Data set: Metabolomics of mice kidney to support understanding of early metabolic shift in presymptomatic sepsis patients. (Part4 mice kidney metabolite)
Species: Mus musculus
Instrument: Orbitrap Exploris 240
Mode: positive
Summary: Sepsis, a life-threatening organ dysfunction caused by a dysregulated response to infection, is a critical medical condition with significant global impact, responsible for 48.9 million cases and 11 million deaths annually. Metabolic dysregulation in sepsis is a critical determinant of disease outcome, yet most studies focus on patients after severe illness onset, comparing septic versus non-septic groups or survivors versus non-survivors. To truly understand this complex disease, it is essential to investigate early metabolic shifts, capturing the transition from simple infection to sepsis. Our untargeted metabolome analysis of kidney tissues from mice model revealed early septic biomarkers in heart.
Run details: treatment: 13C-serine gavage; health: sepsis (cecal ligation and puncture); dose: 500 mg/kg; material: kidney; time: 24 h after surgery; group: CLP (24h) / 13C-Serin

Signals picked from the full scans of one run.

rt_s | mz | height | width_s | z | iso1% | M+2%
471 | 265.104 | 9.7e5 | 3 | - | - | -
471 | 170.154 | 7.7e5 | 3 | - | - | -
471 | 237.157 | 6.4e5 | 3 | - | - | -
471 | 308.170 | 5.5e5 | 3 | - | - | -
471 | 241.141 | 4.4e5 | 3 | - | - | -
471 | 100.076 | 2.4e5 | 13 | - | - | -
471 | 237.147 | 4.7e5 | 6 | - | - | -
471 | 81.070 | 4.7e5 | 4 | - | - | -
471 | 102.091 | 3.0e5 | 6 | - | - | -
471 | 269.174 | 2.4e5 | 18 | - | - | -
471 | 185.154 | 1.8e5 | 5 | - | - | -
472 | 442.338 | 6.2e5 | 5 | - | - | -
472 | 118.979 | 1.5e5 | 55 | - | - | -
473 | 174.992 | 1.4e6 | 3 | - | - | -
473 | 350.987 | 6.7e5 | 3 | - | - | -
473 | 254.994 | 6.1e5 | 3 | - | - | -
473 | 98.984 | 4.8e5 | 3 | - | - | -
473 | 176.989 | 4.1e5 | 3 | - | - | -
473 | 382.837 | 2.5e5 | 59 | - | - | -
473 | 226.141 | 1.5e5 | 7 | - | - | -
473 | 534.255 | 9.1e5 | 3 | - | - | -
473 | 348.990 | 6.4e5 | 3 | - | - | -
473 | 245.100 | 2.1e5 | 55 | - | - | -
473 | 167.107 | 2.0e5 | 59 | - | - | -
474 | 244.206 | 4.1e5 | 3 | - | - | -
474 | 203.081 | 1.4e5 | 9 | - | - | -
475 | 197.154 | 3.5e5 | 19 | - | - | -
475 | 223.116 | 1.6e5 | 3 | - | - | -
475 | 158.027 | 2.4e5 | 58 | - | - | -
475 | 123.117 | 1.7e5 | 7 | - | - | -
476 | 266.139 | 7.6e5 | 3 | - | - | -
476 | 202.180 | 7.0e5 | 3 | - | - | -
476 | 242.212 | 4.8e5 | 4 | - | - | -
476 | 210.185 | 2.4e5 | 3 | - | - | -
476 | 102.128 | 1.5e5 | 10 | - | - | -
477 | 620.292 | 7.7e5 | 3 | - | - | -
477 | 194.115 | 1.8e5 | 52 | - | - | -
477 | 196.170 | 1.4e5 | 52 | - | - | -
477 | 169.086 | 1.4e5 | 53 | - | - | -
477 | 369.384 | 3.7e5 | 18 | - | - | -
478 | 396.274 | 3.1e5 | 3 | - | - | -
478 | 308.900 | 1.4e5 | 6 | - | - | -
479 | 139.148 | 1.3e6 | 3 | - | - | -
479 | 81.070 | 1.3e6 | 3 | - | - | -
479 | 177.127 | 7.5e5 | 3 | - | - | -
479 | 309.204 | 6.8e5 | 3 | - | - | -
479 | 97.101 | 5.6e5 | 3 | - | - | -
479 | 135.080 | 5.1e5 | 3 | - | - | -
479 | 179.107 | 4.5e5 | 5 | - | - | -
479 | 277.178 | 3.4e5 | 5 | - | - | -
479 | 87.084 | 2.6e5 | 4 | - | - | -
479 | 205.159 | 2.5e5 | 5 | - | - | -
479 | 313.077 | 2.0e5 | 6 | - | - | -
479 | 163.075 | 1.8e5 | 3 | - | - | -
479 | 304.894 | 4.4e5 | 85 | - | - | -
479 | 427.317 | 3.1e5 | 3 | - | - | -
479 | 187.148 | 3.0e5 | 3 | - | - | -
479 | 304.248 | 1.9e5 | 55 | - | - | -
479 | 207.174 | 1.9e5 | 7 | - | - | -
479 | 685.436 | 1.4e5 | 8 | - | - | -
480 | 213.149 | 3.2e5 | 7 | - | - | -
480 | 223.169 | 2.5e5 | 22 | - | - | -
481 | 371.241 | 1.2e6 | 70 | - | - | -
481 | 225.196 | 1.2e6 | 3 | - | - | -
481 | 209.154 | 1.1e6 | 3 | - | - | -
481 | 228.269 | 9.4e5 | 3 | - | - | -
481 | 376.298 | 6.3e5 | 20 | - | - | -
481 | 285.206 | 2.5e5 | 5 | - | - | -
481 | 226.951 | 2.2e5 | 59 | - | - | -
481 | 295.190 | 4.2e5 | 3 | - | - | -
481 | 181.122 | 2.9e5 | 5 | - | - | -
481 | 267.195 | 2.8e5 | 15 | - | - | -
481 | 307.188 | 2.3e5 | 3 | - | - | -
481 | 301.141 | 1.4e5 | 5 | - | - | -
482 | 198.185 | 6.6e5 | 3 | - | - | -
482 | 299.062 | 4.7e5 | 8 | - | - | -
482 | 318.281 | 3.9e5 | 3 | - | - | -
482 | 297.243 | 2.6e5 | 3 | - | - | -
482 | 213.185 | 2.2e5 | 16 | - | - | -
482 | 450.825 | 1.9e5 | 53 | - | - | -
482 | 279.232 | 1.8e5 | 7 | - | - | -
482 | 500.379 | 1.7e5 | 3 | - | - | -
482 | 287.233 | 1.4e5 | 3 | - | - | -
482 | 83.060 | 1.4e5 | 47 | - | - | -
483 | 90.977 | 4.2e5 | 86 | - | - | -
483 | 700.731 | 2.5e5 | 3 | 3 | 103 | -
484 | 288.290 | 9.4e5 | 7 | - | - | -
484 | 227.201 | 6.5e5 | 4 | - | - | -
484 | 384.275 | 3.7e5 | 5 | - | - | -
484 | 210.185 | 2.7e5 | 3 | - | - | -
484 | 217.106 | 2.0e5 | 16 | - | - | -
485 | 359.316 | 7.2e5 | 12 | - | - | -
485 | 446.254 | 7.0e5 | 3 | - | - | -
485 | 437.194 | 6.6e5 | 3 | - | - | -
485 | 119.086 | 6.3e5 | 3 | - | - | -
485 | 319.175 | 3.8e5 | 3 | - | - | -
485 | 173.154 | 3.4e5 | 5 | - | - | -
485 | 184.170 | 2.8e5 | 5 | - | - | -
485 | 460.270 | 2.7e5 | 3 | - | - | -
485 | 271.188 | 2.5e5 | 5 | - | - | -
485 | 255.157 | 2.0e5 | 3 | - | - | -
485 | 117.091 | 1.5e5 | 9 | - | - | -
485 | 219.138 | 1.0e6 | 3 | - | - | -
485 | 616.177 | 4.6e5 | 3 | - | - | -
485 | 620.364 | 3.9e5 | 3 | - | - | -
485 | 254.211 | 3.4e5 | 7 | - | - | -
485 | 115.112 | 2.0e5 | 3 | - | - | -
485 | 792.592 | 1.7e5 | 5 | - | - | -
485 | 183.138 | 1.4e5 | 3 | - | - | -
486 | 341.305 | 4.9e5 | 9 | - | - | -
486 | 272.222 | 3.0e5 | 3 | - | - | -
486 | 397.271 | 2.1e5 | 13 | - | - | -
486 | 116.071 | 1.4e5 | 53 | - | - | -
487 | 230.248 | 8.0e5 | 3 | - | - | -
487 | 217.122 | 5.5e5 | 4 | - | - | -
487 | 214.253 | 5.1e5 | 4 | - | - | -
487 | 225.128 | 4.0e5 | 3 | - | - | -
487 | 283.188 | 3.5e5 | 3 | - | - | -
487 | 225.185 | 1.6e5 | 41 | - | - | -
487 | 251.163 | 1.5e5 | 9 | - | - | -
487 | 331.217 | 2.6e5 | 3 | - | - | -
488 | 189.112 | 7.2e5 | 3 | - | - | -
488 | 129.055 | 6.9e5 | 3 | - | - | -
488 | 430.347 | 6.3e5 | 3 | - | - | -
488 | 706.328 | 5.2e5 | 3 | - | - | -
488 | 253.180 | 4.3e5 | 5 | - | - | -
488 | 143.070 | 3.8e5 | 3 | - | - | -
488 | 377.300 | 3.0e5 | 4 | - | - | -
488 | 111.044 | 2.8e5 | 3 | - | - | -
488 | 244.191 | 2.1e5 | 5 | - | - | -
488 | 226.216 | 1.6e5 | 3 | - | - | -
489 | 249.146 | 9.4e5 | 3 | - | - | -
489 | 177.127 | 3.8e5 | 4 | - | - | -
489 | 135.117 | 3.5e5 | 3 | - | - | -
489 | 253.141 | 3.3e5 | 4 | - | - | -
489 | 314.850 | 3.1e5 | 73 | - | - | -
489 | 219.174 | 2.8e5 | 9 | - | - | -
489 | 149.132 | 2.3e5 | 3 | - | - | -
489 | 301.141 | 1.5e5 | 11 | - | - | -
489 | 278.209 | 1.3e6 | 3 | - | - | -
489 | 221.117 | 1.2e6 | 3 | - | - | -
489 | 277.180 | 1.0e6 | 3 | - | - | -
489 | 135.080 | 9.3e5 | 3 | - | - | -
489 | 290.269 | 9.3e5 | 3 | - | - | -
489 | 310.235 | 7.5e5 | 3 | - | - | -
489 | 149.096 | 5.1e5 | 3 | - | - | -
489 | 201.127 | 4.4e5 | 3 | - | - | -
489 | 294.206 | 3.4e5 | 3 | - | - | -
489 | 153.127 | 2.6e5 | 4 | - | - | -
489 | 239.201 | 1.9e5 | 4 | - | - | -
489 | 294.183 | 1.9e5 | 3 | - | - | -
489 | 221.190 | 1.7e5 | 3 | - | - | -
489 | 102.091 | 1.5e5 | 10 | - | - | -
490 | 387.193 | 3.8e5 | 3 | - | - | -
490 | 182.009 | 2.1e5 | 3 | - | - | -
490 | 267.925 | 1.5e5 | 49 | - | - | -
492 | 269.211 | 1.8e5 | 16 | - | - | -
492 | 123.117 | 1.5e5 | 30 | - | - | -
492 | 173.078 | 1.4e5 | 40 | - | - | -
492 | 256.263 | 1.8e5 | 53 | - | - | -
493 | 347.126 | 1.3e6 | 4 | 1 | 22 | -
493 | 311.128 | 5.6e5 | 3 | - | - | -
493 | 223.075 | 3.2e5 | 3 | - | - | -
493 | 356.186 | 2.3e5 | 5 | - | - | -
493 | 363.099 | 2.1e5 | 5 | - | - | -
493 | 217.162 | 1.9e5 | 8 | - | - | -
494 | 230.248 | 4.6e5 | 4 | - | - | -
494 | 149.023 | 1.4e6 | 4 | - | - | -
494 | 177.055 | 7.5e5 | 3 | - | - | -
494 | 251.127 | 4.4e5 | 3 | - | - | -
494 | 163.039 | 4.1e5 | 4 | - | - | -
494 | 129.127 | 3.1e5 | 3 | - | - | -
494 | 237.079 | 2.2e5 | 5 | - | - | -
494 | 217.143 | 2.0e5 | 22 | - | - | -
495 | 239.162 | 1.0e6 | 4 | - | - | -
495 | 111.117 | 1.0e6 | 5 | - | - | -
495 | 304.300 | 8.4e5 | 3 | - | - | -
495 | 645.902 | 6.1e5 | 3 | - | - | -
495 | 263.081 | 5.5e5 | 4 | - | - | -
495 | 203.143 | 3.8e5 | 4 | - | - | -
495 | 71.085 | 1.5e5 | 39 | - | - | -
496 | 557.850 | 9.5e5 | 3 | - | - | -
496 | 535.837 | 9.0e5 | 3 | - | - | -
496 | 229.143 | 6.7e5 | 3 | - | - | -
496 | 343.209 | 2.2e5 | 3 | - | - | -
496 | 121.101 | 1.6e5 | 16 | - | - | -
496 | 224.063 | 1.0e6 | 3 | - | - | -
496 | 299.062 | 9.8e5 | 3 | - | - | -
496 | 332.120 | 8.2e5 | 3 | - | - | -
496 | 225.060 | 7.9e5 | 3 | - | - | -
496 | 298.082 | 7.8e5 | 3 | - | - | -
496 | 491.811 | 7.6e5 | 4 | - | - | -
496 | 430.888 | 5.0e5 | 3 | - | - | -
496 | 299.078 | 4.7e5 | 3 | - | - | -
496 | 432.886 | 3.3e5 | 3 | - | - | -
496 | 452.870 | 3.0e5 | 3 | - | - | -
496 | 243.195 | 2.1e5 | 7 | - | - | -
496 | 288.922 | 1.7e5 | 45 | - | - | -
497 | 447.283 | 7.6e5 | 3 | - | - | -
497 | 268.227 | 6.5e5 | 3 | - | - | -
